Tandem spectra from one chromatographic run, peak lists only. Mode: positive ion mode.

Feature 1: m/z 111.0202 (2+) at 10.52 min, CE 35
    "116.961","999"
    "100.011","935"
    "88.503","898"
    "134.972","515"
    "42.034","402"
    "97.508","377"
    "157.988","306"
    "75.935","172"
    "93.946","48"
    "58.932","43"
    "79.497","33"
    "91.005","32"
    "117.969","31"
    "85.943","21"

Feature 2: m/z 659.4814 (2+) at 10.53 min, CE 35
    "89.059","999"
    "149.617","743"
    "149.606","677"
    "133.085","661"
    "159.137","596"
    "103.075","539"
    "149.627","471"
    "147.101","379"
    "149.597","365"
    "145.122","259"
    "101.059","242"
    "203.163","211"
    "149.636","211"
    "178.288","203"

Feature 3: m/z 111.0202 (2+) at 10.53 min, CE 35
    "116.962","999"
    "100.011","967"
    "88.503","899"
    "134.972","531"
    "42.034","414"
    "97.508","327"
    "157.988","305"
    "75.935","184"
    "100.513","56"
    "58.932","46"
    "93.946","42"
    "89.005","41"
    "178.289","40"
    "91.006","38"

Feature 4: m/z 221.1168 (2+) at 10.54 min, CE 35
    "161.132","999"
    "105.070","926"
    "221.117","918"
    "119.085","829"
    "123.080","799"
    "150.099","796"
    "180.102","769"
    "161.095","706"
    "163.111","636"
    "109.064","632"
    "121.101","589"
    "133.101","574"
    "175.111","520"
    "81.070","518"

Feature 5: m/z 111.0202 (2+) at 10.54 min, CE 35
    "88.503","999"
    "116.962","861"
    "100.011","540"
    "42.034","344"
    "97.508","260"
    "134.972","223"
    "75.935","171"
    "157.988","98"
    "58.932","40"
    "89.005","34"
    "85.943","33"
    "93.946","30"
    "79.498","27"
    "100.513","27"

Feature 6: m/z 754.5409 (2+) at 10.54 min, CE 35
    "184.073","999"
    "133.085","936"
    "754.538","716"
    "147.101","360"
    "103.075","310"
    "101.059","289"
    "191.127","285"
    "159.137","269"
    "177.112","241"
    "145.122","192"
    "131.106","177"
    "117.091","103"
    "205.143","100"
    "161.117","94"

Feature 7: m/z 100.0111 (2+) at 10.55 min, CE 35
    "55.054","999"
    "43.018","575"
    "72.080","496"
    "178.287","411"
    "44.049","180"
    "58.065","150"
    "83.085","141"
    "57.057","126"
    "77.041","113"
    "72.044","99"
    "56.049","97"
    "55.018","83"
    "41.038","78"
    "70.065","77"

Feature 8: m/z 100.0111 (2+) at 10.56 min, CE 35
    "60.044","999"
    "43.018","677"
    "59.060","645"
    "55.054","253"
    "42.034","168"
    "72.080","133"
    "178.287","102"
    "58.029","49"
    "58.065","44"
    "44.049","42"
    "44.013","34"
    "56.049","29"
    "61.010","25"
    "83.085","24"

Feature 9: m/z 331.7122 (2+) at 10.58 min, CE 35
    "240.099","999"
    "314.030","731"
    "95.085","454"
    "256.024","453"
    "259.001","419"
    "315.028","405"
    "291.148","312"
    "81.070","291"
    "104.107","283"
    "86.096","270"
    "71.085","256"
    "169.086","246"
    "184.073","241"
    "167.023","225"

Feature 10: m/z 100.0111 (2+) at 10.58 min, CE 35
    "60.044","999"
    "59.060","753"
    "43.018","694"
    "55.054","319"
    "42.034","241"
    "72.080","132"
    "149.615","112"
    "149.605","83"
    "149.625","75"
    "44.049","54"
    "149.595","49"
    "44.013","44"
    "83.085","41"
    "56.049","36"

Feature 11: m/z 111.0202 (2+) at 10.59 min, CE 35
    "88.503","999"
    "116.962","985"
    "100.011","966"
    "134.972","543"
    "42.034","436"
    "97.508","374"
    "157.988","305"
    "75.935","172"
    "93.946","46"
    "91.006","46"
    "58.932","44"
    "79.498","41"
    "85.943","34"
    "109.016","29"

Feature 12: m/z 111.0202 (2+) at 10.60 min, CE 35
    "116.962","999"
    "100.011","913"
    "88.503","826"
    "134.972","536"
    "42.034","419"
    "97.508","334"
    "157.988","327"
    "75.935","182"
    "58.932","54"
    "100.513","53"
    "91.006","49"
    "93.946","48"
    "89.005","33"
    "79.498","33"

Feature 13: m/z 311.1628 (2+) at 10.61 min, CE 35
    "219.057","999"
    "178.287","410"
    "123.080","357"
    "109.101","353"
    "95.085","322"
    "69.070","245"
    "201.046","235"
    "123.116","222"
    "105.070","197"
    "81.070","185"
    "97.064","181"
    "107.085","180"
    "109.065","174"
    "149.096","159"

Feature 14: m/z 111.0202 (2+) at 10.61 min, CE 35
    "88.503","999"
    "116.962","814"
    "100.011","543"
    "42.034","319"
    "97.508","226"
    "134.972","208"
    "75.935","154"
    "157.988","96"
    "58.932","41"
    "89.005","34"
    "93.946","30"
    "79.498","27"
    "85.943","26"
    "100.513","23"

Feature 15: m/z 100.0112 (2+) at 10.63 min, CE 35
    "55.054","999"
    "72.080","489"
    "43.018","334"
    "44.049","176"
    "83.085","133"
    "42.034","109"
    "70.065","107"
    "58.065","102"
    "58.028","94"
    "56.049","91"
    "44.013","91"
    "77.041","81"
    "178.288","81"
    "72.044","75"

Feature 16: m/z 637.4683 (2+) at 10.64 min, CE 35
    "89.059","999"
    "149.615","703"
    "133.085","662"
    "149.604","565"
    "149.625","465"
    "159.137","342"
    "103.075","337"
    "191.127","310"
    "184.073","274"
    "147.101","273"
    "149.595","261"
    "173.153","255"
    "177.112","244"
    "581.241","242"

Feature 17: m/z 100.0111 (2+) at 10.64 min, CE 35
    "60.044","999"
    "59.060","838"
    "43.018","731"
    "55.054","372"
    "42.034","263"
    "72.080","160"
    "178.285","153"
    "44.049","74"
    "178.294","62"
    "44.013","54"
    "83.085","43"
    "57.057","40"
    "58.065","33"
    "56.049","30"

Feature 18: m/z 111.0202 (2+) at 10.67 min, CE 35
    "116.962","999"
    "100.011","956"
    "88.503","890"
    "134.972","551"
    "42.034","422"
    "97.508","377"
    "157.988","335"
    "75.935","186"
    "58.932","50"
    "93.946","42"
    "79.497","37"
    "85.943","33"
    "91.006","30"
    "117.970","25"

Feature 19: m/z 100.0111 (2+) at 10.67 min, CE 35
    "59.060","999"
    "60.044","971"
    "43.018","817"
    "55.054","430"
    "42.034","256"
    "72.081","177"
    "44.049","73"
    "83.085","53"
    "58.065","52"
    "56.049","51"
    "178.287","36"
    "58.029","35"
    "70.065","31"
    "72.044","28"

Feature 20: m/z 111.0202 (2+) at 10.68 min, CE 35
    "116.962","999"
    "100.011","931"
    "88.503","887"
    "134.972","504"
    "42.034","411"
    "157.988","311"
    "97.508","296"
    "75.935","176"
    "100.513","69"
    "93.946","57"
    "58.932","49"
    "89.005","39"
    "91.005","39"
    "79.498","35"

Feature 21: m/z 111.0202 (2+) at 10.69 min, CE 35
    "88.503","999"
    "116.962","832"
    "100.011","556"
    "42.034","350"
    "97.508","246"
    "134.972","225"
    "75.935","163"
    "157.988","112"
    "58.932","40"
    "100.513","36"
    "93.946","34"
    "79.498","27"
    "85.943","26"
    "89.005","24"

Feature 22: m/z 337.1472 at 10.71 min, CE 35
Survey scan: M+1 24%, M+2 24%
    "156.995","999"
    "191.001","854"
    "57.070","815"
    "132.995","792"
    "172.991","760"
    "176.985","735"
    "159.011","713"
    "89.059","699"
    "144.995","645"
    "109.101","561"
    "227.037","534"
    "95.085","513"
    "69.070","468"
    "123.080","438"

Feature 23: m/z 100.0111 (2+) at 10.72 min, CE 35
    "55.054","999"
    "72.080","475"
    "43.018","267"
    "44.049","189"
    "83.085","149"
    "42.034","136"
    "58.065","121"
    "72.044","99"
    "58.029","93"
    "70.065","85"
    "77.042","80"
    "56.049","71"
    "57.057","64"
    "44.013","62"

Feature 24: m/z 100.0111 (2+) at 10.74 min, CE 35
    "59.060","999"
    "60.044","865"
    "43.018","675"
    "55.054","364"
    "42.034","294"
    "72.080","179"
    "44.049","58"
    "58.065","53"
    "44.013","48"
    "70.065","42"
    "56.049","37"
    "58.029","32"
    "58.052","30"
    "83.085","29"

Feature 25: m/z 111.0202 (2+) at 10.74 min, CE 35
    "116.962","999"
    "100.011","897"
    "88.503","845"
    "134.972","520"
    "42.034","413"
    "97.508","333"
    "157.988","314"
    "75.935","173"
    "93.946","50"
    "58.932","48"
    "91.005","36"
    "79.497","33"
    "117.969","26"
    "102.946","23"

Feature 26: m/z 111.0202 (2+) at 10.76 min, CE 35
    "88.503","999"
    "116.962","821"
    "100.011","540"
    "42.034","329"
    "97.508","238"
    "134.972","206"
    "75.935","149"
    "157.988","94"
    "89.004","45"
    "58.932","41"
    "93.946","33"
    "100.513","30"
    "85.943","28"
    "79.497","20"

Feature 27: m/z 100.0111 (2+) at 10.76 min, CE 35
    "59.060","999"
    "60.044","842"
    "43.018","662"
    "55.054","387"
    "42.034","199"
    "72.080","174"
    "149.611","116"
    "149.621","92"
    "44.049","83"
    "149.601","70"
    "149.631","55"
    "58.065","54"
    "56.049","47"
    "77.041","41"

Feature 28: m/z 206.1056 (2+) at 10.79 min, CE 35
    "115.964","999"
    "116.972","152"
    "165.991","134"
    "98.961","62"
    "133.974","62"
    "184.001","51"
    "156.990","46"
    "97.953","30"
    "84.945","25"
    "165.113","25"

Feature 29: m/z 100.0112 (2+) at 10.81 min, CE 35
    "55.054","999"
    "72.080","466"
    "43.018","260"
    "44.049","213"
    "42.034","170"
    "58.065","129"
    "77.041","115"
    "83.085","100"
    "70.065","88"
    "57.057","87"
    "56.049","85"
    "72.044","63"
    "41.039","63"
    "58.029","61"

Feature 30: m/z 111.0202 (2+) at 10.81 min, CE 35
    "88.503","999"
    "116.962","860"
    "100.011","567"
    "42.034","359"
    "97.508","230"
    "134.972","217"
    "75.935","171"
    "157.988","94"
    "58.932","49"
    "93.946","33"
    "85.943","28"
    "79.497","27"
    "178.291","27"
    "91.005","24"

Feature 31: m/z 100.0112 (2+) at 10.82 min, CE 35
    "59.060","999"
    "60.044","708"
    "43.018","645"
    "55.054","342"
    "42.034","242"
    "72.080","154"
    "44.049","79"
    "44.013","44"
    "58.065","39"
    "56.049","37"
    "77.041","36"
    "83.085","34"
    "70.065","33"
    "57.057","31"

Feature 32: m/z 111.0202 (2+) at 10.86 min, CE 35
    "116.962","999"
    "88.503","920"
    "100.011","905"
    "134.972","483"
    "42.034","391"
    "97.508","362"
    "157.988","291"
    "75.935","172"
    "58.932","50"
    "93.946","47"
    "79.498","36"
    "91.006","33"
    "102.946","28"
    "85.943","26"

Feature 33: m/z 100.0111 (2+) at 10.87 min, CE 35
    "59.060","999"
    "60.044","697"
    "43.018","595"
    "55.054","379"
    "42.034","236"
    "72.081","176"
    "44.049","85"
    "56.049","48"
    "44.013","37"
    "58.065","36"
    "83.085","34"
    "57.057","34"
    "178.285","33"
    "77.041","28"

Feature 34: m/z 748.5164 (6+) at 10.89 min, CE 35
    "133.085","999"
    "748.514","791"
    "147.101","384"
    "191.127","346"
    "177.112","313"
    "205.143","158"
    "145.122","143"
    "184.073","142"
    "235.153","134"
    "159.138","133"
    "131.106","114"
    "117.091","105"
    "129.091","102"
    "744.910","99"

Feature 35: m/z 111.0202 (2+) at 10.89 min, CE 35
    "88.503","999"
    "116.962","946"
    "100.011","492"
    "42.034","295"
    "97.508","218"
    "134.972","214"
    "75.935","165"
    "157.988","96"
    "89.005","42"
    "58.932","34"
    "93.946","33"
    "85.943","28"
    "100.513","27"
    "79.498","25"

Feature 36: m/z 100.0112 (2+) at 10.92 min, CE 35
    "55.054","999"
    "72.080","444"
    "44.049","257"
    "43.018","239"
    "42.034","124"
    "58.065","117"
    "70.065","109"
    "83.085","90"
    "57.057","88"
    "56.049","81"
    "178.292","63"
    "77.041","63"
    "58.029","60"
    "72.044","50"

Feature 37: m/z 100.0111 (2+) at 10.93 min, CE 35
    "59.060","999"
    "43.018","616"
    "60.044","544"
    "55.054","387"
    "42.034","271"
    "72.080","203"
    "44.049","78"
    "58.065","54"
    "44.013","44"
    "83.085","37"
    "57.057","37"
    "56.049","31"
    "70.065","28"
    "178.287","24"

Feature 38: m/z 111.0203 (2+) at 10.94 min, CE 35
    "100.011","999"
    "116.962","981"
    "88.503","871"
    "134.972","516"
    "42.034","430"
    "97.508","382"
    "157.988","316"
    "75.935","180"
    "58.932","51"
    "93.946","42"
    "91.005","39"
    "117.970","32"
    "85.943","29"
    "79.497","29"

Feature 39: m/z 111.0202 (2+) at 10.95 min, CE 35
    "116.962","999"
    "100.011","984"
    "88.503","898"
    "134.972","536"
    "42.034","456"
    "97.508","382"
    "157.988","337"
    "75.935","202"
    "93.946","57"
    "100.513","56"
    "58.932","53"
    "91.005","40"
    "89.005","37"
    "79.498","33"

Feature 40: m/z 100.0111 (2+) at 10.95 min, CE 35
    "59.060","999"
    "43.018","580"
    "60.044","545"
    "55.054","399"
    "42.034","275"
    "72.080","215"
    "44.049","89"
    "58.065","68"
    "178.292","48"
    "44.013","46"
    "70.065","43"
    "83.085","37"
    "58.029","36"
    "77.041","29"

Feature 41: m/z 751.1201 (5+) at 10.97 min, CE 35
    "133.085","999"
    "147.101","465"
    "191.127","406"
    "177.112","366"
    "149.615","318"
    "149.605","219"
    "205.143","205"
    "149.625","202"
    "145.122","192"
    "751.122","185"
    "235.154","164"
    "159.137","142"
    "131.106","132"
    "149.595","112"

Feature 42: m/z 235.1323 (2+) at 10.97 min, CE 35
    "86.096","999"
    "194.117","79"
    "235.132","40"
    "119.085","38"
    "113.059","37"
    "95.085","34"
    "81.070","28"
    "109.101","28"
    "133.101","28"
    "189.146","27"
    "58.065","26"
    "123.080","26"
    "107.085","24"
    "175.111","23"

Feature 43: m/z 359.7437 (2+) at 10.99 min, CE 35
    "242.019","999"
    "406.212","937"
    "95.085","936"
    "241.021","676"
    "71.085","590"
    "240.129","522"
    "240.629","514"
    "167.982","491"
    "81.070","481"
    "109.101","475"
    "85.101","448"
    "462.238","378"
    "241.128","338"
    "83.085","329"

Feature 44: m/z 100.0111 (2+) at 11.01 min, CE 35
    "55.054","999"
    "72.080","503"
    "43.018","388"
    "44.049","231"
    "58.065","127"
    "42.034","122"
    "83.085","113"
    "56.049","86"
    "70.065","82"
    "57.044","68"
    "44.021","61"
    "58.052","59"
    "53.038","53"
    "44.013","50"

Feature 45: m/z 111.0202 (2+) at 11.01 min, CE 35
    "88.503","999"
    "116.962","826"
    "100.011","548"
    "42.034","346"
    "97.508","261"
    "134.972","204"
    "75.935","166"
    "157.988","87"
    "58.932","51"
    "79.497","35"
    "93.946","32"
    "85.943","31"

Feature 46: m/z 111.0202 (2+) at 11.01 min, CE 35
    "116.962","999"
    "100.011","995"
    "88.503","949"
    "134.972","466"
    "42.034","423"
    "97.508","311"
    "157.988","277"
    "75.935","168"
    "100.513","53"
    "58.932","47"
    "79.498","46"
    "93.946","46"
    "89.005","40"
    "91.005","32"

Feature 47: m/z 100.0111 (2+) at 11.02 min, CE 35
    "59.060","999"
    "43.018","424"
    "60.044","394"
    "55.054","351"
    "42.034","231"
    "72.080","164"
    "44.049","62"
    "83.085","39"
    "44.013","36"
    "56.049","34"
    "58.065","33"
    "57.057","32"
    "70.065","23"
    "77.041","20"

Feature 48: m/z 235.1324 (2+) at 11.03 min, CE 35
    "86.096","999"
    "194.117","82"
    "235.132","66"
    "113.059","36"
    "109.101","30"
    "81.070","30"
    "119.085","28"
    "95.085","28"
    "107.085","28"
    "177.127","27"
    "133.101","25"
    "151.062","25"
    "175.111","24"
    "57.070","24"

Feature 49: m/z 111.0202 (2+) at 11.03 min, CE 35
    "88.503","999"
    "116.962","911"
    "100.011","537"
    "42.034","345"
    "97.508","243"
    "134.972","218"
    "75.935","201"
    "157.988","109"
    "58.932","50"
    "89.005","36"
    "79.498","36"
    "100.513","31"
    "93.946","30"
    "85.943","30"

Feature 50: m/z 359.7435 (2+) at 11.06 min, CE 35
    "97.064","999"
    "95.085","936"
    "123.080","870"
    "178.287","862"
    "99.044","761"
    "115.075","577"
    "406.212","533"
    "109.101","528"
    "109.064","497"
    "101.059","491"
    "167.982","476"
    "81.069","470"
    "107.085","468"
    "111.080","438"

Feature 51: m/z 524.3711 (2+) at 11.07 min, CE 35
    "184.073","999"
    "313.274","853"
    "524.370","847"
    "104.107","690"
    "359.744","477"
    "406.213","447"
    "359.244","356"
    "239.237","250"
    "360.243","250"
    "95.085","223"
    "388.202","218"
    "480.249","203"
    "332.175","162"
    "405.215","161"

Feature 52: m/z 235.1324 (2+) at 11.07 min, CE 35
    "166.984","999"
    "150.990","821"
    "194.979","727"
    "149.613","667"
    "190.998","511"
    "149.623","480"
    "149.602","425"
    "167.982","419"
    "86.096","364"
    "190.001","238"
    "149.593","222"
    "149.632","199"
    "149.642","180"
    "178.287","170"

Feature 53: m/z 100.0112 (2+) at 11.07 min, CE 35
    "55.054","999"
    "72.080","488"
    "43.018","216"
    "44.049","205"
    "83.085","94"
    "58.065","91"
    "70.065","86"
    "42.034","84"
    "57.057","79"
    "44.013","62"
    "44.021","60"
    "72.044","57"
    "178.290","47"
    "77.041","44"

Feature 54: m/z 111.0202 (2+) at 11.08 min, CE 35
    "116.962","999"
    "100.011","857"
    "88.503","727"
    "134.972","544"
    "42.034","405"
    "97.508","362"
    "157.988","307"
    "75.935","192"
    "58.932","51"
    "93.946","48"
    "91.005","31"
    "85.943","29"
    "79.497","28"
    "117.970","25"

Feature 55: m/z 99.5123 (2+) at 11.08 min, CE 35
    "59.060","999"
    "43.018","606"
    "60.044","605"
    "55.054","530"
    "72.080","223"
    "42.034","221"
    "178.287","159"
    "44.049","100"
    "70.065","57"
    "101.071","50"
    "58.065","43"
    "57.057","39"
    "83.086","38"
    "44.013","31"

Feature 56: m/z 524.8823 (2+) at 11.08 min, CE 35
    "313.273","999"
    "406.212","771"
    "95.085","381"
    "360.243","349"
    "359.744","332"
    "332.175","314"
    "388.202","292"
    "407.213","282"
    "314.277","266"
    "184.073","258"
    "239.237","252"
    "81.070","209"
    "109.101","208"
    "480.249","196"

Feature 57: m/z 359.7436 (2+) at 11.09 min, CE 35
    "149.610","999"
    "149.620","942"
    "149.600","601"
    "149.630","582"
    "149.591","309"
    "178.290","288"
    "149.638","256"
    "149.648","251"
    "149.572","227"
    "149.581","210"
    "97.064","206"
    "198.709","184"
    "238.224","167"
    "617.237","167"

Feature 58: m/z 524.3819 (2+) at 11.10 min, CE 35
    "184.073","999"
    "313.273","670"
    "104.107","669"
    "406.212","310"
    "359.243","265"
    "359.743","250"
    "95.085","227"
    "239.236","202"
    "379.757","199"
    "405.214","160"
    "380.257","152"
    "388.201","141"
    "506.359","131"
    "480.249","130"

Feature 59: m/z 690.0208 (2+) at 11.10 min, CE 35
    "313.274","999"
    "359.744","705"
    "359.244","603"
    "406.213","378"
    "718.479","366"
    "360.243","350"
    "184.073","273"
    "239.237","225"
    "405.214","219"
    "388.202","214"
    "331.284","196"
    "379.757","174"
    "719.481","164"
    "95.085","160"

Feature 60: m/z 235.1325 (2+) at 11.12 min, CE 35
    "86.096","999"
    "194.117","81"
    "178.284","67"
    "178.292","59"
    "161.967","49"
    "96.728","40"
    "214.358","40"
    "196.225","37"
    "79.448","37"
    "81.658","36"
    "78.015","36"
    "312.343","34"
    "83.768","33"
    "77.048","32"

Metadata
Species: Homo sapiens
Instrument: Thermo Orbitrap Fusion Lumos Tribrid
Method: reversed-phase positive
Clinical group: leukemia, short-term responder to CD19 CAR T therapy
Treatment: CD19 CAR T cell therapy
Material: bone marrow serum
Time: day 28 after CAR T infusion
Run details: sample source: Bone marrow serum
Title: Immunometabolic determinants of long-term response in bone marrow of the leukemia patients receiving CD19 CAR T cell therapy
